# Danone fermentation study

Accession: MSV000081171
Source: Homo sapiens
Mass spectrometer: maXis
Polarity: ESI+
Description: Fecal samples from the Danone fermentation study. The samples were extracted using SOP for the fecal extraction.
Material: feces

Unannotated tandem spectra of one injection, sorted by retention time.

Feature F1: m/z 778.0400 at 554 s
81.0313:13 87.0437:10 99.0795:14 169.0757:6 175.1294:18 197.1175:8 206.1370:7 215.1442:12 226.1600:6 257.1609:6 264.1642:6 285.6849:6 287.6867:8 299.8698:11 305.1735:6 313.1999:6 322.2186:6 327.2396:7 337.1011:11 365.1474:6 371.0944:7 389.2761:6 513.3426:10 607.2057:6 613.3237:6 617.0002:6 693.9221:6 693.9901:10 709.4456:6 724.1956:6 774.5498:11 775.0652:19 775.5637:12 776.0602:10 776.5354:16 778.0349:100

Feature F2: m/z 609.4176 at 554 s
81.0313:8 87.0408:7 115.9617:7 117.0901:20 146.1131:10 177.1600:8 186.1266:14 193.7705:8 215.1521:9 234.1792:6 247.8310:18 261.1384:9 291.2009:5 307.0982:7 338.1138:6 351.6930:7 365.1448:5 371.2439:8 389.2723:10 411.3556:9 539.0611:8 547.3874:6 563.3812:6 590.3873:9 603.4054:6 606.6989:7 609.4131:100

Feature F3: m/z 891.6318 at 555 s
81.0401:15 99.0804:12 101.0943:35 115.0741:19 117.0917:100 153.1051:11 157.1035:11 175.1313:43 190.8996:42 197.1166:18 215.1458:56 224.1509:12 233.1698:48 244.1699:11 270.7036:13 273.1885:51 291.2191:35 302.2124:17 302.7104:14 320.2562:15 331.2321:17 337.0989:15 360.2553:12 389.2561:22 447.3051:17 487.3777:13 505.3394:22 545.3616:13 568.4718:14 568.8898:14 621.4171:16 677.4461:17 737.5014:19 795.5297:21 888.1168:15 889.6515:17

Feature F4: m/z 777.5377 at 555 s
81.0284:5 99.0826:5 109.0982:5 117.0906:10 146.1137:5 157.1230:11 175.1473:4 186.1227:4 200.1214:4 227.2028:5 233.1772:4 248.8608:4 255.1514:5 259.1678:4 263.8668:4 264.1752:5 293.2036:4 323.2242:5 345.2371:4 371.2526:5 407.3648:6 482.7643:4 482.9664:4 517.2948:4 591.3987:4 668.0305:4 693.9913:9 708.4978:4 767.0504:4 773.5199:6 774.5616:4 775.0618:34 775.5706:28 777.5366:100

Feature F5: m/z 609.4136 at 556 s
81.0141:4 81.0282:6 117.0895:17 121.0317:4 183.9877:3 198.0867:3 215.1489:9 229.2472:4 233.1886:5 247.8292:8 302.2062:4 311.7092:4 320.2150:4 325.2142:3 329.1955:5 337.1043:4 338.4089:3 380.2558:5 496.3314:8 548.7385:3 556.5035:3 560.4091:4 602.5318:4 603.4585:4 607.4022:5 609.4127:100

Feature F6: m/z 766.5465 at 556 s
81.0313:24 99.0804:23 115.0755:8 117.0940:12 157.1235:26 158.1251:8 203.1281:8 206.1379:9 215.1676:15 233.1758:10 235.1575:12 245.1797:8 264.1857:21 288.6842:6 293.2007:7 313.2121:8 322.2333:7 337.1075:9 371.2410:7 407.3666:7 421.2443:8 710.9910:9 719.4536:7 740.5037:9 762.5197:37 763.0132:100 763.3961:8 763.5071:43 763.8290:29 763.9388:7 764.0070:34 764.1846:13 764.2334:7 764.5195:38 764.6893:7 764.8602:24

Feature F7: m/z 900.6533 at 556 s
85.0614:16 115.0750:22 117.0878:100 139.0730:17 175.1218:22 186.1271:26 206.1400:16 233.1727:21 236.1294:16 253.1658:19 291.2143:23 337.1090:16 389.2422:22 417.2733:17 447.2890:31 460.4355:19 563.3713:44 587.5449:23 678.4434:21 679.4554:24 680.4681:28 735.4878:38 737.5212:17 739.5073:16 791.6490:21 796.5473:22 815.0430:21 841.2285:17 853.5883:22 887.4491:18 892.1110:20 897.3210:20 897.6731:50 898.6689:30 899.1253:28 900.6454:65

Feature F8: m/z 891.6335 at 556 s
81.0333:14 87.0445:22 99.0820:14 101.0960:36 115.0748:19 117.0905:100 157.1236:13 175.1336:85 176.1333:17 185.1175:11 186.1230:22 190.9048:13 214.1389:10 215.1453:41 233.1772:39 234.1765:12 243.1597:10 244.1666:48 273.1879:41 291.2141:18 292.2202:10 302.2082:32 302.7100:13 311.2183:10 331.2226:17 337.1048:11 389.2477:16 429.2869:11 447.3045:11 563.3745:19 621.4346:20 737.5023:21 738.5038:13 793.5325:10 888.1071:13 888.6331:14

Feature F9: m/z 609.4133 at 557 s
87.0441:4 117.0922:8 124.0862:3 157.1211:5 213.7896:3 215.1470:6 255.2311:3 267.1804:5 273.1879:5 302.2190:3 325.2224:3 375.2563:3 447.2865:4 554.3516:3 561.3565:3 588.3947:5 602.7612:4 606.4518:5 607.7355:4 609.4128:100

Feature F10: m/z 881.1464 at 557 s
87.0436:31 99.0792:23 101.0957:21 108.0874:41 115.0740:11 117.0932:100 133.0932:8 135.1066:11 159.1375:15 175.1328:68 195.1441:12 204.1609:9 233.1744:41 235.1959:11 261.9832:13 262.1987:23 272.1753:8 285.8335:8 290.2003:8 291.2186:25 320.2417:8 331.7324:8 349.2653:12 388.2311:9 407.2948:10 409.2712:11 552.4380:8 657.0305:9 728.8885:8 835.5818:9 877.5716:11 877.6533:8 878.5998:9 878.6538:13 878.9622:17 879.5897:19

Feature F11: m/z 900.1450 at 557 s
81.0306:11 101.0728:8 117.0929:24 146.9142:7 175.1315:8 215.1440:16 233.1799:11 234.1774:11 256.1708:8 273.1893:14 280.2366:7 302.2102:11 337.1140:12 360.2427:9 389.2514:9 447.2918:10 447.8053:8 503.3232:8 523.2585:9 561.3654:13 679.4557:10 680.4569:8 700.2040:9 735.4557:15 795.4948:10 795.5508:18 815.5536:15 841.9269:9 851.5922:9 853.5812:13 854.5917:15 892.1469:18 894.6125:8 897.4221:11 897.6755:14 900.1456:100

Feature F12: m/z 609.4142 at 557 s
81.0321:4 99.0783:2 115.0747:2 157.1034:3 175.1331:5 215.1459:2 229.1577:2 233.1744:2 247.8293:4 266.1966:2 267.1801:4 273.1893:3 305.8782:4 325.2239:6 365.1413:2 371.2395:3 437.3096:3 447.2659:2 447.3024:2 467.3155:2 487.3326:2 505.3357:4 543.9191:2 574.8819:2 602.7515:2 609.4124:100

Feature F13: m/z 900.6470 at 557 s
87.0451:22 99.0810:27 117.0920:21 175.1298:34 206.1309:15 233.1671:12 291.2184:15 302.2054:14 313.1968:14 331.2220:13 337.1103:13 407.3056:15 447.3000:32 476.8433:10 505.3476:21 563.3755:16 621.4147:29 679.4697:14 680.4648:18 737.5052:24 795.5249:15 841.2389:14 845.5577:11 853.5815:19 854.5821:15 879.1429:10 891.6322:22 898.9403:19 899.1309:41 900.6476:100

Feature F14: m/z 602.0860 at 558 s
81.0310:92 101.0944:55 115.0742:88 117.0911:49 175.1335:58 176.1335:35 186.1166:92 187.1317:57 228.8206:78 233.1801:36 248.1628:36 267.1526:55 305.8719:40 319.1846:41 322.7086:35 325.2020:41 342.2311:51 343.2654:38 365.1365:47 380.2493:100 389.2554:58 438.2878:47 438.7872:41 445.2758:52 448.3009:49 458.3001:50 466.3207:36 487.3239:47 497.8544:35 505.3354:68 515.8371:35 598.4533:44 599.2537:41

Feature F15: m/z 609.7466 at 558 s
81.0302:5 99.0802:2 101.0716:2 117.0898:3 137.1097:2 175.1316:3 186.1251:3 215.1475:2 244.1675:4 247.8324:3 248.1622:4 267.1766:2 286.8619:3 302.2029:2 305.8739:4 316.0823:3 363.9127:3 380.2502:2 389.2491:3 429.2743:2 447.2951:3 467.3132:2 549.3386:2 563.3672:2 602.0918:4 607.4904:3 609.7484:100

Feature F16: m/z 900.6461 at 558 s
83.0758:9 99.0804:18 115.0733:9 117.0916:23 157.1077:15 175.1314:10 215.1438:10 233.1724:13 244.1659:16 273.1750:14 309.2290:10 313.2160:8 337.1100:12 389.2540:11 447.2918:17 505.3300:24 563.3756:15 588.5488:8 621.4186:23 622.4205:13 658.1652:9 679.4604:28 680.4683:9 735.4742:8 737.5044:18 738.4951:12 793.5342:9 795.5449:27 796.5482:13 851.5807:8 892.1468:10 895.2200:9 898.1827:19 898.6754:9 899.1332:28 900.6449:100

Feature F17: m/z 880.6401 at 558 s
87.0449:10 99.0787:22 101.0956:31 108.0861:34 115.0752:17 117.0919:100 118.0968:15 133.0854:13 137.1078:11 157.1257:17 159.1377:10 166.1284:14 173.1199:11 175.1319:70 176.1390:22 189.9956:9 195.1495:12 204.1522:28 217.1810:8 233.1772:84 251.1828:8 262.1979:17 262.7056:26 291.2200:36 293.2388:9 320.2391:14 349.2570:24 350.2798:16 367.2634:12 601.4428:8 641.4466:8 773.5512:8 877.6165:11 877.6638:11 878.5958:9 878.9600:9

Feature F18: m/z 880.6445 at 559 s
81.0320:9 87.0443:29 99.0789:27 101.0970:28 108.0857:26 115.0746:44 117.0898:100 118.0947:14 137.1053:9 157.1232:18 166.1277:23 175.1330:69 176.1380:17 204.1539:47 215.1620:13 233.1757:89 234.1771:8 253.1871:9 258.1610:21 262.1941:44 263.2021:8 287.1811:8 291.2137:50 291.7172:16 311.2410:11 320.2363:12 321.2412:9 349.2633:14 387.2863:15 407.3079:9 425.3114:9 465.3495:12 483.3505:12 541.3970:11 715.5206:10 863.5846:10

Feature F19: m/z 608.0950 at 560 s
81.0336:92 87.0447:34 117.0917:100 175.1297:47 185.1269:36 186.1226:94 229.1626:37 244.1702:70 267.1712:40 273.1860:54 309.2263:39 322.2055:44 331.2480:39 337.1051:43 355.0569:40 372.2383:37 380.7518:52 389.2496:66 390.2564:36 409.7733:40 438.2890:85 445.2861:61 447.2863:60 536.5260:40 583.9749:35 605.3112:35 605.4062:44 605.4485:53 608.0955:38

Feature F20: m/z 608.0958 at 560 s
81.0329:73 117.0885:100 186.1180:36 247.8298:62 248.1593:30 267.1717:29 271.1506:28 273.6974:30 285.2153:24 302.2059:26 305.8664:53 331.2093:45 342.2221:31 389.2525:59 409.2646:31 447.2869:51 467.3118:41 505.3394:31 516.3513:26 563.3843:27 605.3839:42 605.4276:35

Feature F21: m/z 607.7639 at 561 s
81.0333:52 117.0901:82 186.1262:48 200.1271:41 215.1441:42 244.1693:82 247.8309:73 267.1795:79 286.8551:59 287.1977:54 302.2113:70 306.2084:60 351.2339:50 363.9185:45 389.2527:83 409.2699:43 438.2911:54 447.2869:44 505.3430:72 563.3745:100 602.0892:43 604.4078:49 604.8464:41

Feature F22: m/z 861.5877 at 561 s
81.0331:21 87.0441:100 88.0504:20 99.0796:14 101.0948:22 115.0774:12 117.0906:44 145.0808:11 159.1398:13 166.1117:13 175.1351:29 190.9028:14 200.1275:43 203.1296:35 204.1614:15 229.1428:60 233.1733:21 256.1820:10 258.1691:33 261.1725:34 287.1795:16 287.6834:15 291.2191:33 316.2068:11 332.1650:11 337.1077:12 341.1921:10 345.7310:23 351.7485:12 475.2834:12 533.3243:15 591.3698:15 858.0648:13 858.6157:11 859.0762:15 859.5176:12

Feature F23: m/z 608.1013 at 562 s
87.0425:40 99.0802:100 101.0957:30 117.0907:53 177.1230:27 186.1229:54 215.1399:29 233.1700:40 247.8307:62 267.1808:98 273.1918:49 302.2149:38 351.2281:29 383.9456:31 389.2493:50 438.7887:31 447.2896:57 448.2939:36 467.8103:35 505.3420:31 506.3359:28 563.3685:36 583.9014:33 605.4257:37 608.0989:27

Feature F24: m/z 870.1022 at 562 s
81.0314:15 87.0452:67 115.0764:19 123.0543:12 145.0849:11 177.1222:11 203.1261:10 229.1475:12 251.7212:10 287.1911:13 291.2140:18 302.2093:9 366.1375:9 371.2426:13 384.7580:10 417.2472:12 447.2861:10 485.3552:10 533.3313:13 559.5199:11 575.3830:11 626.7592:11 649.4077:10 727.9877:9 728.4916:11 787.5345:9 835.6140:14 844.0833:9 849.5164:11 849.5740:28 850.0784:47 850.5832:18 866.5881:9 867.6365:13 868.1200:14 870.0991:100

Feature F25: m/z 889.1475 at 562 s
81.0292:25 87.0429:32 99.0802:18 101.0970:54 115.0751:32 117.0907:93 157.1226:23 159.1367:25 175.1339:100 186.1264:41 215.1485:48 233.1762:37 244.1668:60 264.1812:17 273.1864:98 291.2145:17 302.2092:72 313.2017:28 331.2272:48 389.2572:33 429.2811:18 447.2956:70 503.3231:18 505.3406:42 506.3353:22 563.3769:53 564.3826:25 621.4201:63 679.4650:72 737.4969:44 738.5021:22 795.5510:29 853.5835:36 854.5809:22 887.1016:24 887.5979:100

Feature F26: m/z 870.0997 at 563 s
81.0311:15 87.0459:31 88.0488:13 117.0906:25 159.1357:14 186.1248:14 198.1203:12 203.1264:27 242.3035:11 274.2463:16 318.2287:15 331.2314:18 363.9203:11 365.1373:23 366.1349:12 390.9469:12 410.2939:12 427.9572:11 447.2975:16 458.2861:15 472.1840:13 533.3333:13 591.3531:13 604.4097:12 765.4962:16 797.5378:12 849.5757:51 850.0731:39 850.5786:47 851.0768:14 864.6133:11 866.5950:11 867.6245:21 867.9972:14 868.0905:17 870.0993:100

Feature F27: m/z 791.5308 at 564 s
87.0452:27 115.1083:8 157.1237:16 165.1328:11 190.9000:18 191.9022:9 203.1273:11 204.1327:8 206.1368:16 215.1576:9 227.1984:13 258.8849:8 290.7263:8 295.1885:9 337.1095:10 350.8812:9 383.3544:8 386.2597:9 389.2849:11 429.2841:11 489.3257:8 590.4089:8 631.3960:14 717.5926:11 748.4856:11 769.0264:11 769.5339:14 787.5273:15 788.0547:8 788.5366:20 788.8503:12 789.0495:43 789.3737:13 789.5455:17 789.5974:15 791.5227:100

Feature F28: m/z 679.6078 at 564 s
75.0441:3 117.0881:5 189.1653:2 243.2080:3 337.1039:53 338.1031:10 365.1374:100 366.1411:16 631.4078:3 632.3987:2 677.4077:21 677.6017:2 679.5987:28

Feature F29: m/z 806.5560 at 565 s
87.0455:11 117.0882:6 117.9979:5 157.1310:15 175.1338:6 190.9024:5 214.1332:8 215.1465:6 229.1410:5 248.1720:5 248.9438:5 274.1982:5 287.1882:6 310.2977:5 316.2065:7 337.1070:8 358.8286:7 365.1286:6 457.3028:6 545.3198:6 563.3989:10 621.4099:5 621.9144:9 686.4792:8 726.1042:8 729.0208:6 759.3306:7 791.1937:6 799.6716:7 802.5250:10 802.6160:6 803.5204:11 804.0793:17 804.5892:13 804.9190:6 806.5488:100

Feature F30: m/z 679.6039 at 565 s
98.9286:2 117.0901:5 125.0946:2 159.1149:5 169.0891:2 174.1336:3 189.1306:2 191.1838:3 204.1547:3 233.1772:3 287.2387:2 313.2599:2 337.1046:60 338.1092:9 365.1371:100 366.0150:2 366.1377:24 367.1432:3 389.7665:2 505.3403:3 631.3992:4 666.7124:3 676.4680:2 676.9583:3 677.4128:32 677.5419:2 678.0563:2 679.6008:36

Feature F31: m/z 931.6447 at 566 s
81.0304:5 87.0394:3 101.0715:6 101.0905:4 103.1006:3 117.0900:10 118.0916:4 168.8901:3 255.1529:6 261.1830:4 273.1852:5 291.2213:3 337.1137:5 389.2491:4 424.6640:4 447.2924:5 525.3550:3 589.4080:3 629.3247:3 795.5350:4 827.7693:3 841.2153:3 843.7556:3 844.0533:3 844.5587:3 851.5786:3 864.9692:3 875.5961:4 880.6039:4 881.2747:4 928.4130:4 928.6356:3 928.6780:5 929.1526:11 929.6732:34 931.6452:100

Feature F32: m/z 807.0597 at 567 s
99.0771:10 157.1081:4 157.1283:3 195.1001:4 197.1458:3 203.1306:5 206.1345:3 252.0132:5 263.2608:3 265.0160:3 277.9563:3 296.1639:4 302.7104:6 325.2741:4 366.1358:3 404.9696:3 445.2712:3 469.3373:5 481.2972:4 494.6012:6 505.3274:3 561.3928:3 604.7382:4 722.4073:3 725.5394:4 736.5372:3 785.5226:4 787.0403:4 803.5628:4 803.7762:3 803.8828:5 804.1021:10 804.5863:17 805.0845:13 805.5410:16 807.0651:100

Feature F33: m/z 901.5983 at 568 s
87.0446:21 99.0820:4 101.0940:4 115.0790:7 124.0851:3 145.0880:3 203.1278:5 229.1434:4 236.0652:3 244.1654:4 283.2480:3 338.2332:3 341.1914:3 364.0692:3 365.1292:3 388.7915:3 389.2477:6 475.8378:3 563.9110:3 679.4558:4 707.4542:5 737.4650:4 799.0925:5 816.5690:3 842.9066:3 878.5945:14 879.0875:6 879.5934:12 891.6580:3 893.6051:4 897.6567:3 898.1690:3 898.7051:3 899.1224:27 899.6260:39 901.5982:100

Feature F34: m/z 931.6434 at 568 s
81.0342:2 99.0814:2 101.0775:1 159.1371:1 175.1335:3 186.1007:1 233.1772:2 273.1858:2 349.2518:2 389.2481:2 391.2220:1 447.2884:1 505.3590:2 506.8511:2 563.3810:3 614.4132:1 631.6180:1 679.4600:1 737.4990:2 753.8517:2 826.3245:2 836.5847:1 853.5765:2 871.6356:2 880.6005:2 925.0894:1 928.1688:2 928.6223:2 928.6665:5 929.0601:2 929.1757:13 929.5577:1 929.6693:11 929.7451:3 930.0118:1 931.6453:100

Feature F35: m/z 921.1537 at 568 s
81.0310:19 87.0440:15 99.0799:24 101.0970:15 115.0736:18 117.0905:100 175.1335:76 176.1419:16 186.1286:26 215.1423:36 233.1723:59 244.1649:43 247.9284:28 259.9345:18 270.7086:16 273.1870:43 291.2164:33 299.9288:29 331.2226:36 331.7309:33 341.9322:16 453.9457:16 565.9645:34 621.4156:21 675.9869:15 677.9853:47 735.4793:21 737.4907:16 789.9884:86 795.5424:27 796.5403:18 854.5943:17 911.6210:15 917.1228:22 917.6320:30 919.6514:26

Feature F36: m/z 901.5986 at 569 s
81.0297:1 84.0429:1 87.0442:8 117.0887:1 175.1348:2 203.1282:2 237.8136:1 258.1678:2 325.8926:1 345.2247:1 374.2437:1 447.3043:1 455.0829:1 533.3373:1 617.8286:1 684.4338:1 736.4562:1 737.4965:2 770.4990:1 776.5375:1 815.0385:1 835.5751:1 850.0654:1 859.2543:1 878.5889:5 879.0860:4 879.6006:3 880.0861:1 892.1220:1 897.6140:1 898.9581:2 899.1216:29 899.2791:3 899.6218:27 899.9467:1 901.5995:100

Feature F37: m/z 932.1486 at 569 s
99.0831:3 117.0909:2 157.1227:1 233.1890:1 302.7084:3 331.2163:1 365.1348:3 389.2502:1 445.2724:2 447.2568:2 447.2915:2 563.3754:3 621.4357:2 679.4698:2 680.4641:2 737.4971:4 795.5337:2 796.5334:2 853.5904:2 854.5778:2 880.6231:1 880.8211:1 903.1048:1 911.6127:2 928.1644:2 928.6840:2 929.1699:14 929.6036:2 929.6703:14 929.7372:2 930.0908:1 930.1755:11 930.3604:2 930.4996:2 930.6426:21 932.1465:100

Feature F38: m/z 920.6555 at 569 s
101.0954:21 117.0901:60 157.1226:16 173.1170:12 175.1356:100 186.1231:28 206.1331:12 215.1480:39 233.1761:38 244.1623:21 245.9375:17 247.9315:21 273.1861:20 302.2159:32 321.9302:30 389.2734:19 389.7710:16 418.2866:17 433.9382:12 447.2993:19 453.9461:14 505.3380:22 563.3798:22 565.9683:18 620.4114:13 621.4177:24 657.9717:12 677.9800:35 679.4711:17 737.4967:24 789.9926:50 795.5418:28 853.5895:29 916.6241:42 917.1264:43 917.6267:25

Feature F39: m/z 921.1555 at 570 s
99.0787:31 101.0946:21 115.0745:39 117.0906:92 175.1336:100 176.1342:17 186.1245:27 215.1417:36 233.1751:38 244.1649:58 247.9309:20 264.1826:19 273.1866:26 302.2091:30 321.9310:16 360.2490:23 389.2650:16 418.2909:22 447.3002:31 453.9487:24 505.3419:59 545.3679:16 563.3723:33 565.9594:22 619.3976:28 621.4189:30 677.9737:44 679.4557:24 680.4565:16 735.4806:16 789.9959:47 795.5521:19 912.6221:17 916.6232:37 917.1340:27 917.6360:28

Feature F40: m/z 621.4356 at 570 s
81.0311:10 99.0815:17 115.0731:11 117.0896:33 157.1184:16 175.1348:15 186.1241:14 190.9028:11 215.1470:13 228.2451:9 244.1634:19 247.8307:19 248.1552:11 267.1764:11 273.1812:17 282.1973:10 291.2153:14 302.2140:20 306.2098:13 309.2285:11 330.2232:13 331.2189:12 371.2400:10 387.2406:11 409.2702:18 409.7796:9 438.2782:13 467.3038:13 487.3284:8 505.3315:9 563.3715:9 574.3553:12 618.4065:12 619.0877:10 619.3693:100 619.4484:20
